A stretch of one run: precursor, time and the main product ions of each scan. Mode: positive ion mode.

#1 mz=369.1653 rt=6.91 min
(95.087, 13)
(120.919, 16)
(136.916, 100)
(154.927, 89)
(156.922, 13)
(159.108, 11)
(162.051, 10)
(172.937, 81)
(174.930, 11)
(190.947, 17)
(210.883, 11)
(214.131, 11)
(217.185, 13)
(227.859, 11)
(231.244, 16)
(271.189, 15)
(273.223, 13)
(317.155, 14)
(324.324, 11)
(333.142, 13)
(366.196, 11)
(369.160, 12)

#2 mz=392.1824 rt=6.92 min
(93.005, 22)
(136.915, 100)
(137.016, 20)
(154.926, 97)
(164.923, 19)
(172.936, 48)
(176.930, 20)
(178.046, 24)
(184.064, 22)
(185.129, 25)
(190.951, 56)
(192.872, 19)
(192.947, 21)
(219.209, 20)
(240.240, 20)
(249.115, 21)
(303.231, 19)
(335.132, 19)
(344.880, 21)
(350.835, 23)
(369.173, 20)
(387.167, 21)

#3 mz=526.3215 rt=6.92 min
(141.091, 19)
(155.007, 36)
(157.007, 19)
(173.015, 36)
(173.069, 17)
(184.072, 50)
(211.097, 21)
(211.140, 20)
(228.241, 24)
(264.119, 16)
(267.259, 16)
(331.210, 16)
(337.208, 23)
(339.158, 16)
(341.300, 100)
(342.306, 24)
(354.302, 38)
(367.259, 17)
(418.033, 22)
(465.344, 21)
(523.128, 23)
(524.302, 17)

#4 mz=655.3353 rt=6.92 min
(151.953, 13)
(172.102, 18)
(186.129, 18)
(244.872, 16)
(323.235, 15)
(325.238, 30)
(339.156, 100)
(340.166, 22)
(341.158, 15)
(354.204, 13)
(355.272, 18)
(357.166, 14)
(371.262, 15)
(385.066, 14)
(391.157, 14)
(415.174, 14)
(441.081, 15)
(581.236, 44)
(637.303, 15)
(651.439, 16)
(653.416, 19)
(655.337, 17)

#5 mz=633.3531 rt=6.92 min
(142.930, 19)
(202.996, 21)
(209.110, 18)
(274.099, 19)
(301.145, 21)
(304.257, 19)
(310.718, 19)
(313.188, 19)
(335.398, 19)
(338.715, 18)
(339.155, 100)
(340.160, 30)
(353.250, 22)
(357.174, 19)
(382.283, 19)
(383.155, 19)
(393.095, 30)
(479.222, 22)
(525.171, 29)
(542.275, 24)
(581.240, 61)
(591.349, 20)

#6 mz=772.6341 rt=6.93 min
(184.068, 100)
(185.076, 18)
(212.983, 9)
(249.169, 7)
(262.089, 9)
(308.869, 7)
(319.850, 11)
(339.157, 7)
(375.252, 7)
(379.197, 9)
(399.214, 16)
(400.267, 9)
(440.772, 8)
(443.303, 9)
(459.244, 9)
(495.109, 7)
(500.160, 8)
(584.912, 11)
(599.836, 8)
(661.727, 8)
(717.343, 7)
(770.610, 11)

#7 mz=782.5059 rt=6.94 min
(101.020, 25)
(179.070, 25)
(184.069, 79)
(274.086, 25)
(302.081, 26)
(321.264, 23)
(338.279, 26)
(353.258, 31)
(371.994, 33)
(408.283, 25)
(429.216, 23)
(445.262, 60)
(447.274, 31)
(467.105, 25)
(467.888, 33)
(469.120, 24)
(488.308, 100)
(503.337, 23)
(553.249, 28)
(554.017, 24)
(606.735, 27)
(637.057, 28)

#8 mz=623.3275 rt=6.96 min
(111.065, 27)
(176.859, 24)
(176.986, 24)
(226.947, 23)
(265.001, 33)
(283.014, 100)
(291.858, 23)
(293.173, 37)
(335.067, 21)
(340.185, 24)
(341.298, 49)
(342.292, 22)
(343.310, 21)
(357.062, 22)
(357.169, 24)
(386.860, 23)
(417.041, 23)
(443.251, 78)
(461.268, 22)
(482.307, 26)
(496.199, 24)
(593.901, 24)

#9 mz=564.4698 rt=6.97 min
(116.067, 25)
(169.194, 32)
(175.051, 32)
(202.005, 24)
(207.058, 27)
(214.912, 33)
(270.277, 100)
(271.280, 28)
(272.287, 26)
(321.204, 31)
(329.190, 32)
(447.708, 30)
(450.327, 34)
(466.246, 27)
(499.199, 31)
(503.123, 32)
(518.252, 32)
(533.830, 25)
(546.476, 35)
(548.319, 27)
(562.403, 26)
(564.464, 98)

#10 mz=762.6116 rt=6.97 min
(173.114, 22)
(184.068, 100)
(185.070, 37)
(186.121, 24)
(226.947, 19)
(228.118, 18)
(257.085, 20)
(264.264, 19)
(285.964, 19)
(308.862, 18)
(337.212, 21)
(339.275, 16)
(348.350, 22)
(366.135, 21)
(371.262, 20)
(400.215, 19)
(437.181, 17)
(466.323, 19)
(539.832, 19)
(621.338, 17)
(730.280, 16)
(760.583, 16)

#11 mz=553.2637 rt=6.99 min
(133.055, 58)
(140.916, 69)
(178.105, 68)
(184.069, 73)
(247.232, 56)
(253.138, 56)
(267.050, 72)
(309.285, 63)
(331.203, 74)
(339.162, 68)
(409.225, 80)
(417.070, 81)
(443.173, 56)
(458.788, 60)
(492.377, 62)
(506.346, 62)
(509.094, 100)
(511.084, 56)
(529.142, 57)
(533.379, 59)
(550.625, 65)
(551.357, 58)

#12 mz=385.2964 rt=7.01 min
(120.981, 100)
(136.912, 83)
(147.109, 90)
(154.928, 75)
(182.094, 97)
(212.127, 100)
(223.969, 85)
(241.250, 75)
(297.270, 98)
(303.179, 85)
(304.847, 81)
(307.078, 90)
(320.939, 75)
(323.217, 71)
(327.078, 78)
(329.157, 92)
(329.251, 86)
(336.806, 93)
(338.254, 95)
(351.146, 92)
(366.817, 73)
(369.168, 75)

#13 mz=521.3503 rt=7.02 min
(197.123, 70)
(220.868, 88)
(250.902, 81)
(322.356, 93)
(335.220, 77)
(339.242, 51)
(340.152, 58)
(346.341, 43)
(387.236, 85)
(410.276, 65)
(436.202, 52)
(443.194, 62)
(447.152, 75)
(460.315, 74)
(462.400, 74)
(466.254, 36)
(466.933, 100)
(479.192, 61)
(496.199, 81)
(519.332, 97)

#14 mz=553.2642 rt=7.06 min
(115.953, 27)
(175.020, 25)
(184.070, 22)
(216.157, 22)
(216.900, 20)
(243.092, 21)
(317.041, 22)
(333.064, 23)
(335.067, 22)
(336.281, 21)
(339.147, 34)
(421.241, 20)
(465.121, 24)
(488.360, 21)
(491.389, 22)
(493.048, 29)
(494.234, 25)
(496.052, 30)
(509.093, 49)
(510.086, 73)
(511.092, 100)
(512.079, 21)

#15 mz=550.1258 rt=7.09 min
(173.072, 39)
(241.061, 29)
(242.224, 23)
(250.141, 25)
(256.270, 23)
(264.132, 30)
(271.276, 37)
(297.164, 30)
(298.861, 27)
(310.291, 23)
(326.190, 23)
(375.075, 24)
(405.303, 29)
(432.144, 26)
(437.841, 25)
(453.037, 23)
(486.915, 25)
(494.056, 28)
(509.090, 100)
(511.084, 75)
(548.460, 64)
(548.502, 24)

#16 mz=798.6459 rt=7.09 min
(109.024, 12)
(184.068, 100)
(185.083, 10)
(227.145, 11)
(312.060, 17)
(354.257, 12)
(361.242, 10)
(376.884, 10)
(399.221, 40)
(401.204, 12)
(419.223, 10)
(420.246, 14)
(421.277, 14)
(422.339, 11)
(481.901, 11)
(523.183, 10)
(558.396, 11)
(560.236, 10)
(659.583, 11)
(742.580, 11)
(781.399, 10)
(798.635, 17)

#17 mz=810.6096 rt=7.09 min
(138.052, 17)
(184.069, 100)
(185.075, 14)
(208.998, 13)
(243.937, 15)
(264.261, 14)
(265.271, 14)
(269.217, 15)
(275.075, 16)
(399.205, 24)
(400.226, 14)
(437.193, 13)
(438.197, 21)
(528.809, 16)
(606.575, 13)
(609.553, 14)
(627.519, 14)
(702.581, 20)
(751.531, 13)
(751.602, 16)
(764.182, 16)
(810.604, 14)

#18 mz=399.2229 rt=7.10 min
(109.023, 19)
(109.084, 13)
(117.848, 17)
(137.086, 15)
(157.077, 16)
(157.993, 18)
(159.002, 100)
(169.023, 15)
(172.058, 16)
(237.188, 17)
(255.785, 13)
(262.108, 16)
(263.195, 18)
(265.822, 15)
(271.152, 18)
(287.129, 16)
(300.066, 19)
(313.176, 26)
(314.175, 14)
(315.167, 14)
(379.263, 18)
(397.307, 18)

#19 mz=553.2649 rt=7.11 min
(106.043, 100)
(121.948, 74)
(167.099, 69)
(184.083, 90)
(220.933, 70)
(225.126, 93)
(238.934, 89)
(247.091, 74)
(256.263, 69)
(313.185, 74)
(317.098, 80)
(319.181, 77)
(336.868, 79)
(393.249, 77)
(416.286, 87)
(457.174, 85)
(477.517, 85)
(480.356, 97)
(504.325, 77)
(509.105, 75)
(535.251, 79)
(550.119, 95)

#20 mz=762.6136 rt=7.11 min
(86.091, 12)
(122.094, 14)
(159.004, 11)
(164.941, 15)
(164.981, 9)
(184.067, 100)
(185.075, 12)
(197.039, 12)
(287.143, 13)
(358.678, 12)
(387.341, 15)
(389.263, 11)
(399.218, 11)
(434.342, 10)
(435.363, 10)
(440.292, 10)
(489.138, 10)
(500.895, 10)
(534.704, 12)
(701.152, 9)
(741.365, 12)
(758.626, 13)

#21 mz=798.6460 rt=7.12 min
(128.122, 11)
(146.979, 12)
(158.965, 11)
(184.037, 11)
(184.068, 100)
(184.105, 10)
(186.070, 9)
(214.091, 11)
(292.954, 11)
(330.903, 10)
(340.174, 12)
(354.171, 10)
(399.213, 9)
(421.240, 10)
(553.259, 10)
(642.871, 11)
(687.131, 11)
(690.232, 12)
(735.540, 10)
(795.380, 10)
(795.602, 18)
(795.666, 10)

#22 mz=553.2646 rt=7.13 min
(105.062, 75)
(145.091, 69)
(175.088, 74)
(271.283, 90)
(281.040, 71)
(291.033, 100)
(297.140, 92)
(309.201, 89)
(319.188, 74)
(325.213, 90)
(329.023, 71)
(337.833, 71)
(369.237, 79)
(384.871, 79)
(419.189, 80)
(420.200, 71)
(425.301, 77)
(437.225, 79)
(438.211, 71)
(470.310, 77)
(475.172, 72)
(551.356, 93)

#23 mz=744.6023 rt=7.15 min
(48.901, 20)
(90.948, 20)
(184.069, 100)
(185.070, 15)
(269.879, 12)
(288.912, 12)
(293.107, 12)
(338.276, 12)
(411.191, 14)
(412.237, 13)
(413.259, 12)
(433.315, 18)
(437.200, 13)
(546.490, 12)
(560.795, 17)
(570.244, 12)
(600.197, 17)
(605.573, 13)
(610.186, 12)
(649.440, 12)
(651.475, 12)
(682.497, 13)

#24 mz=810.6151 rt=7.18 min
(127.149, 13)
(146.974, 11)
(151.147, 12)
(184.068, 100)
(185.074, 11)
(186.078, 13)
(314.062, 12)
(346.870, 11)
(348.157, 14)
(391.775, 13)
(393.293, 10)
(421.335, 10)
(483.216, 10)
(509.171, 15)
(573.184, 12)
(602.085, 11)
(627.533, 11)
(660.281, 11)
(697.186, 10)
(727.327, 10)
(751.514, 12)
(753.533, 11)

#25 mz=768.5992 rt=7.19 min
(80.895, 8)
(104.101, 6)
(129.047, 6)
(173.187, 8)
(184.068, 100)
(185.067, 13)
(222.967, 8)
(241.098, 7)
(249.087, 6)
(309.303, 8)
(339.151, 7)
(357.865, 6)
(359.263, 7)
(381.180, 6)
(434.318, 7)
(437.189, 13)
(438.188, 8)
(495.251, 6)
(551.497, 6)
(649.740, 7)
(659.284, 9)
(709.488, 7)

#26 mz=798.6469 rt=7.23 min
(134.995, 13)
(144.077, 12)
(166.952, 10)
(184.069, 100)
(185.070, 10)
(240.154, 12)
(338.290, 10)
(354.283, 12)
(389.251, 12)
(389.435, 12)
(399.213, 10)
(437.187, 11)
(441.280, 13)
(600.255, 10)
(624.825, 12)
(631.736, 17)
(633.663, 13)
(659.582, 10)
(667.759, 10)
(671.301, 10)
(684.890, 13)
(798.635, 11)

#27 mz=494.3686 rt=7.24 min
(84.917, 27)
(115.947, 27)
(122.133, 27)
(135.115, 22)
(149.039, 23)
(155.017, 25)
(167.022, 28)
(184.070, 26)
(196.913, 26)
(219.051, 26)
(220.927, 24)
(267.886, 23)
(309.300, 29)
(317.910, 22)
(320.334, 30)
(321.129, 27)
(322.339, 100)
(323.346, 68)
(339.363, 23)
(340.357, 25)
(341.375, 27)
(417.733, 35)

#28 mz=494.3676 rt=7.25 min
(98.973, 34)
(121.973, 48)
(154.999, 33)
(165.055, 39)
(173.067, 39)
(228.024, 33)
(236.233, 44)
(253.157, 44)
(283.011, 36)
(296.345, 57)
(322.344, 100)
(323.310, 43)
(324.227, 45)
(324.345, 37)
(339.180, 41)
(339.330, 34)
(340.394, 39)
(406.043, 49)
(418.305, 42)
(420.253, 45)
(420.322, 46)
(443.307, 36)

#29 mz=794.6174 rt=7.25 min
(129.984, 12)
(134.131, 12)
(184.069, 100)
(185.072, 23)
(265.250, 14)
(361.317, 13)
(388.242, 12)
(524.079, 15)
(540.368, 12)
(553.259, 12)
(605.548, 36)
(606.113, 13)
(606.546, 44)
(607.547, 33)
(608.540, 14)
(632.221, 12)
(637.103, 12)
(659.314, 16)
(677.055, 13)
(713.985, 16)
(716.368, 15)
(735.542, 21)

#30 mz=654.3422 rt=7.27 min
(133.977, 29)
(143.104, 34)
(161.115, 24)
(190.185, 30)
(313.276, 27)
(321.189, 38)
(357.221, 32)
(359.259, 35)
(393.083, 29)
(428.063, 38)
(434.973, 26)
(448.993, 25)
(469.137, 28)
(516.238, 30)
(527.354, 32)
(581.239, 100)
(581.309, 25)
(582.239, 73)
(637.304, 54)
(638.295, 43)
(639.310, 34)
(652.435, 38)

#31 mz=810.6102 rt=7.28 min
(66.023, 16)
(146.991, 14)
(160.139, 13)
(171.054, 14)
(173.074, 23)
(184.068, 100)
(185.072, 14)
(197.042, 17)
(203.183, 13)
(207.992, 25)
(309.264, 13)
(367.134, 15)
(373.793, 15)
(403.989, 15)
(463.282, 14)
(467.282, 14)
(539.281, 15)
(541.126, 17)
(629.553, 15)
(751.544, 22)
(752.506, 17)
(808.620, 15)

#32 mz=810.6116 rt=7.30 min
(173.074, 20)
(173.148, 10)
(184.069, 100)
(185.070, 10)
(186.075, 13)
(204.086, 15)
(207.993, 12)
(265.955, 11)
(274.090, 12)
(292.093, 10)
(388.290, 12)
(389.290, 12)
(475.862, 10)
(550.707, 13)
(560.744, 12)
(606.545, 11)
(626.452, 10)
(627.529, 24)
(628.530, 15)
(751.520, 16)
(752.503, 12)
(810.604, 24)

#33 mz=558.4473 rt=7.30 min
(124.993, 60)
(133.078, 81)
(182.086, 78)
(191.119, 75)
(216.930, 72)
(231.096, 71)
(238.047, 78)
(240.932, 100)
(256.271, 90)
(256.961, 91)
(271.120, 63)
(288.939, 65)
(298.311, 62)
(372.152, 71)
(410.409, 79)
(417.155, 74)
(419.785, 62)
(447.708, 88)
(453.782, 76)
(462.212, 63)
(462.332, 68)
(471.333, 65)

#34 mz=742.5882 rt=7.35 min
(107.959, 8)
(148.095, 9)
(171.922, 7)
(179.184, 8)
(184.068, 100)
(184.123, 8)
(185.069, 14)
(219.165, 8)
(240.021, 8)
(327.931, 10)
(341.305, 10)
(385.226, 10)
(393.170, 8)
(413.320, 9)
(415.203, 8)
(476.213, 8)
(495.379, 9)
(502.305, 10)
(529.124, 8)
(531.837, 10)
(601.303, 9)
(683.474, 14)

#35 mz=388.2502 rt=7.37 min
(96.081, 63)
(134.090, 52)
(146.049, 62)
(147.107, 100)
(147.897, 56)
(148.114, 67)
(149.087, 55)
(150.993, 78)
(156.927, 56)
(167.099, 56)
(194.115, 75)
(215.087, 59)
(223.062, 62)
(238.990, 59)
(265.070, 66)
(276.115, 60)
(308.299, 52)
(323.218, 49)
(331.210, 54)
(337.202, 71)
(341.283, 70)
(386.211, 53)

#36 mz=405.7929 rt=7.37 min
(124.990, 27)
(166.059, 27)
(184.064, 30)
(198.965, 28)
(207.098, 30)
(246.957, 27)
(248.115, 28)
(275.068, 32)
(311.220, 34)
(320.213, 27)
(320.355, 27)
(321.014, 34)
(322.238, 27)
(337.197, 100)
(339.206, 28)
(341.004, 28)
(346.315, 28)
(349.223, 36)
(367.000, 31)
(374.289, 31)
(389.313, 30)
(403.222, 36)

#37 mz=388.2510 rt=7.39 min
(83.957, 45)
(121.095, 52)
(122.098, 45)
(127.108, 47)
(131.082, 48)
(145.101, 46)
(147.119, 44)
(148.103, 71)
(149.087, 46)
(163.991, 47)
(167.096, 100)
(173.129, 46)
(176.100, 76)
(203.055, 46)
(205.025, 45)
(222.026, 64)
(238.870, 47)
(263.246, 51)
(276.116, 84)
(297.325, 51)
(354.875, 47)
(369.395, 43)

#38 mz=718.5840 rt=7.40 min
(90.954, 15)
(184.068, 100)
(203.174, 17)
(272.921, 13)
(276.105, 12)
(311.294, 13)
(318.176, 13)
(343.197, 14)
(384.800, 14)
(386.179, 17)
(388.242, 94)
(389.247, 28)
(390.248, 14)
(399.269, 15)
(439.779, 13)
(441.278, 13)
(485.006, 13)
(502.731, 15)
(562.332, 12)
(569.242, 15)
(581.242, 12)
(660.279, 18)

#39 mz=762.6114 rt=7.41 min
(101.044, 10)
(124.993, 9)
(176.050, 8)
(183.975, 8)
(184.068, 100)
(185.070, 12)
(349.179, 11)
(353.261, 7)
(386.240, 9)
(406.264, 7)
(414.222, 7)
(423.281, 9)
(437.178, 7)
(518.863, 9)
(553.198, 6)
(570.196, 7)
(577.507, 8)
(670.085, 7)
(683.510, 7)
(705.495, 8)
(707.498, 7)
(760.587, 20)

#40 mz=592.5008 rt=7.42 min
(133.085, 97)
(156.982, 85)
(228.021, 66)
(252.891, 69)
(297.991, 66)
(298.301, 75)
(299.335, 83)
(311.248, 82)
(338.213, 75)
(341.231, 80)
(371.270, 69)
(395.829, 75)
(396.118, 82)
(407.219, 77)
(414.299, 86)
(415.170, 100)
(451.158, 60)
(496.522, 62)
(558.310, 69)
(577.487, 68)
(587.195, 77)
(590.372, 71)

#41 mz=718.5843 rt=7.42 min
(163.996, 15)
(184.066, 100)
(185.072, 29)
(247.163, 16)
(308.306, 15)
(339.282, 26)
(340.287, 15)
(378.276, 16)
(379.922, 17)
(383.229, 15)
(385.167, 17)
(388.247, 36)
(392.886, 17)
(401.259, 14)
(417.261, 19)
(425.305, 17)
(438.199, 21)
(489.979, 17)
(517.138, 17)
(527.185, 15)
(630.127, 16)
(676.248, 15)

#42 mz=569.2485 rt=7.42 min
(109.097, 100)
(141.058, 67)
(159.131, 67)
(175.151, 92)
(244.216, 62)
(257.114, 67)
(271.280, 77)
(275.193, 79)
(276.069, 70)
(284.049, 67)
(322.206, 67)
(353.261, 73)
(414.724, 68)
(435.180, 85)
(494.176, 86)
(502.985, 74)
(505.191, 64)
(506.950, 80)
(521.032, 83)
(553.179, 83)
(565.464, 86)
(567.259, 64)

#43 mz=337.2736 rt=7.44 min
(109.097, 20)
(110.088, 22)
(128.970, 10)
(152.953, 28)
(154.013, 29)
(178.123, 19)
(182.102, 23)
(185.912, 25)
(195.164, 22)
(198.878, 17)
(200.193, 19)
(212.852, 15)
(224.124, 100)
(224.914, 14)
(225.123, 35)
(226.130, 22)
(232.917, 24)
(237.132, 23)
(256.250, 15)
(303.175, 23)
(327.733, 23)
(331.149, 12)

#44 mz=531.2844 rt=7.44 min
(119.079, 100)
(134.058, 34)
(135.071, 26)
(140.032, 23)
(205.119, 34)
(207.052, 29)
(209.084, 42)
(225.066, 36)
(227.025, 46)
(256.263, 26)
(302.995, 28)
(319.192, 28)
(325.037, 24)
(389.164, 36)
(391.763, 60)
(411.163, 29)
(420.306, 37)
(425.186, 28)
(437.158, 48)
(479.353, 25)
(489.926, 28)
(505.343, 28)

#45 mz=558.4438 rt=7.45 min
(107.076, 55)
(189.982, 53)
(256.261, 100)
(267.176, 56)
(301.145, 73)
(307.196, 54)
(319.110, 52)
(335.198, 65)
(355.437, 66)
(359.149, 60)
(367.221, 64)
(426.973, 58)
(430.239, 69)
(437.886, 52)
(476.248, 85)
(477.917, 53)
(490.353, 58)
(518.374, 52)
(539.240, 58)
(555.269, 58)
(555.817, 64)
(556.507, 61)

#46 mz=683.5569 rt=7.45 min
(62.078, 18)
(136.072, 23)
(155.061, 24)
(216.909, 19)
(222.097, 24)
(230.238, 21)
(300.203, 20)
(306.179, 22)
(323.221, 19)
(350.179, 20)
(353.166, 33)
(353.262, 100)
(353.296, 21)
(354.263, 40)
(355.231, 21)
(355.272, 20)
(367.179, 21)
(438.186, 23)
(447.278, 26)
(506.247, 21)
(520.805, 19)
(565.815, 23)

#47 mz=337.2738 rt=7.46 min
(114.086, 21)
(115.106, 21)
(152.105, 26)
(165.089, 19)
(170.153, 13)
(198.962, 26)
(209.004, 15)
(219.121, 18)
(219.224, 19)
(220.898, 23)
(221.105, 18)
(224.122, 100)
(224.219, 8)
(225.126, 28)
(236.236, 21)
(256.250, 17)
(273.178, 16)
(297.270, 17)
(313.196, 16)
(330.205, 17)
(330.820, 14)

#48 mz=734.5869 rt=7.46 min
(45.003, 14)
(60.953, 13)
(100.071, 13)
(106.942, 17)
(133.078, 16)
(141.900, 15)
(158.959, 18)
(182.008, 13)
(184.069, 100)
(185.086, 17)
(193.121, 14)
(311.252, 16)
(337.267, 13)
(359.255, 14)
(400.255, 14)
(413.284, 16)
(415.282, 17)
(418.245, 13)
(497.153, 14)
(543.156, 14)
(601.167, 14)
(680.321, 14)

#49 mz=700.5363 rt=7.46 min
(173.072, 9)
(183.927, 9)
(184.070, 100)
(194.933, 9)
(200.019, 8)
(217.135, 8)
(279.267, 9)
(308.953, 9)
(337.271, 14)
(339.289, 13)
(384.180, 8)
(438.295, 10)
(447.380, 8)
(498.667, 9)
(534.258, 9)
(540.752, 9)
(553.255, 8)
(560.513, 8)
(616.216, 12)
(659.287, 20)
(660.286, 18)
(668.063, 8)

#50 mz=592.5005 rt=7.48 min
(173.072, 41)
(284.294, 36)
(288.868, 49)
(292.892, 35)
(298.304, 71)
(307.137, 42)
(326.236, 47)
(335.209, 37)
(371.983, 47)
(380.147, 43)
(407.119, 38)
(421.249, 35)
(442.499, 46)
(469.163, 47)
(479.266, 36)
(493.667, 49)
(530.342, 47)
(534.331, 35)
(534.363, 54)
(545.202, 43)
(589.396, 100)
(590.403, 41)

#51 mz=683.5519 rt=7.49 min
(103.069, 23)
(107.961, 22)
(159.968, 32)
(220.180, 24)
(307.308, 23)
(330.006, 19)
(330.914, 20)
(350.262, 22)
(353.264, 100)
(354.263, 24)
(361.268, 22)
(388.890, 20)
(393.300, 20)
(444.191, 23)
(491.927, 20)
(563.409, 20)
(565.384, 24)
(579.359, 22)
(632.927, 26)
(639.320, 22)
(667.435, 22)
(679.338, 22)

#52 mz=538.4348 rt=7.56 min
(104.099, 100)
(124.993, 30)
(138.047, 34)
(143.021, 34)
(202.129, 37)
(229.086, 36)
(254.156, 30)
(295.090, 31)
(338.269, 32)
(339.023, 32)
(341.155, 34)
(342.151, 32)
(351.725, 30)
(367.191, 31)
(373.266, 35)
(376.765, 32)
(402.368, 31)
(403.902, 35)
(453.833, 28)
(461.349, 28)
(471.204, 32)
(480.247, 31)

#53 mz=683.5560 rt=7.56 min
(151.067, 17)
(204.080, 19)
(211.094, 19)
(265.959, 17)
(283.045, 21)
(286.045, 17)
(307.159, 17)
(323.232, 23)
(350.299, 35)
(353.264, 100)
(353.322, 19)
(354.278, 21)
(371.230, 19)
(372.256, 18)
(374.290, 20)
(392.654, 18)
(471.161, 18)
(483.138, 17)
(553.265, 21)
(581.243, 17)
(638.038, 18)
(681.445, 22)

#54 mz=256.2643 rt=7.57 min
(100.067, 17)
(102.089, 26)
(116.106, 24)
(116.965, 17)
(127.957, 18)
(128.099, 20)
(128.891, 24)
(131.000, 19)
(153.115, 21)
(158.147, 23)
(164.988, 24)
(167.081, 24)
(168.086, 18)
(179.960, 17)
(185.094, 18)
(186.189, 20)
(211.112, 22)
(214.213, 16)
(225.126, 23)
(240.268, 19)
(254.175, 19)
(256.261, 100)

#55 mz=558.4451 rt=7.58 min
(104.101, 39)
(189.078, 25)
(231.078, 26)
(246.145, 36)
(256.259, 100)
(257.267, 31)
(259.154, 35)
(283.055, 28)
(288.919, 30)
(296.979, 36)
(301.152, 37)
(304.253, 29)
(306.281, 26)
(321.168, 29)
(333.173, 26)
(401.945, 25)
(459.151, 25)
(462.328, 26)
(464.341, 26)
(467.368, 28)
(500.315, 30)
(555.386, 42)

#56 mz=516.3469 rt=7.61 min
(155.007, 31)
(162.023, 33)
(176.986, 49)
(181.045, 29)
(183.094, 45)
(189.067, 38)
(202.115, 42)
(206.083, 30)
(218.909, 43)
(249.760, 31)
(262.947, 29)
(335.246, 32)
(339.155, 34)
(341.297, 75)
(348.356, 100)
(358.223, 40)
(369.830, 32)
(418.274, 38)
(446.331, 49)
(473.298, 94)
(475.318, 34)
(507.914, 37)

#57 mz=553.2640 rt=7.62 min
(103.973, 57)
(113.130, 54)
(131.078, 52)
(184.078, 59)
(185.064, 60)
(225.206, 60)
(226.938, 50)
(240.086, 49)
(304.160, 62)
(331.202, 100)
(339.219, 50)
(340.938, 54)
(351.973, 53)
(355.318, 53)
(359.259, 53)
(378.934, 50)
(416.790, 59)
(419.182, 58)
(431.160, 49)
(468.310, 51)
(478.317, 57)
(546.229, 65)

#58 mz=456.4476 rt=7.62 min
(136.892, 20)
(136.920, 15)
(137.130, 18)
(184.016, 25)
(200.196, 100)
(200.920, 18)
(208.932, 18)
(283.259, 98)
(284.267, 38)
(286.031, 18)
(313.224, 25)
(321.207, 17)
(336.171, 22)
(339.195, 19)
(359.240, 28)
(369.199, 15)
(416.834, 20)
(435.151, 18)
(438.174, 21)
(439.378, 22)
(443.026, 17)
(454.405, 22)

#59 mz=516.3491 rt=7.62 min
(120.957, 27)
(176.991, 28)
(185.075, 34)
(231.142, 41)
(236.236, 24)
(313.171, 32)
(327.013, 29)
(348.360, 41)
(349.239, 37)
(366.366, 32)
(415.252, 24)
(421.212, 30)
(443.144, 39)
(444.258, 24)
(457.349, 30)
(457.392, 29)
(459.283, 32)
(473.300, 100)
(475.289, 32)
(478.047, 26)
(497.246, 31)
(504.333, 28)

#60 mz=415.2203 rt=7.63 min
(104.102, 39)
(107.080, 38)
(111.107, 36)
(119.081, 68)
(125.048, 36)
(129.984, 40)
(149.822, 39)
(237.056, 36)
(269.141, 45)
(282.008, 38)
(295.187, 34)
(298.232, 38)
(319.242, 34)
(321.207, 55)
(331.211, 100)
(332.196, 34)
(340.218, 58)
(343.199, 56)
(358.222, 40)
(396.796, 38)
(408.328, 47)
(413.319, 35)

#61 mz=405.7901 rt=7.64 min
(147.114, 62)
(149.032, 66)
(150.044, 73)
(192.127, 61)
(196.121, 62)
(261.130, 81)
(303.210, 71)
(305.122, 79)
(306.134, 70)
(320.188, 68)
(327.301, 74)
(331.214, 64)
(335.158, 70)
(337.204, 100)
(338.078, 68)
(338.199, 65)
(351.268, 68)
(357.218, 62)
(369.291, 77)
(380.221, 62)
(383.253, 71)
(404.269, 69)

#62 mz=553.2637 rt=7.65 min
(113.123, 67)
(264.267, 70)
(301.135, 70)
(320.195, 74)
(331.211, 73)
(337.199, 81)
(353.280, 96)
(370.355, 94)
(384.254, 100)
(390.111, 91)
(411.312, 70)
(425.805, 83)
(427.318, 76)
(449.166, 71)
(455.224, 69)
(476.326, 76)
(494.477, 84)
(506.346, 81)
(507.382, 69)
(510.109, 83)
(549.331, 73)
(551.333, 67)

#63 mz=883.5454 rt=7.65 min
(181.168, 14)
(226.953, 11)
(266.085, 11)
(337.267, 14)
(429.963, 10)
(466.289, 11)
(494.176, 10)
(506.350, 12)
(538.192, 11)
(553.248, 100)
(554.255, 19)
(555.266, 12)
(555.320, 10)
(563.078, 10)
(625.526, 13)
(628.640, 11)
(629.752, 13)
(665.581, 11)
(726.940, 14)
(753.139, 12)
(816.628, 10)
(883.549, 18)

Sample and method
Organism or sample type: Homo sapiens
MS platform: maXis
Study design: Longitudinal sputum samples from cystic fibrosis patients were analysed by LC-MS/MS to see how pulmonary exacerbations change the sputum metabolome. Samples come from several patients across clinical states (exacerbation, treatment, post-treatment, stable).
Run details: clinical group: cystic fibrosis; material: sputum; extract: ethyl acetate then methanol
Dataset: Old Sputum Longitudinal
Tags: CF sputum
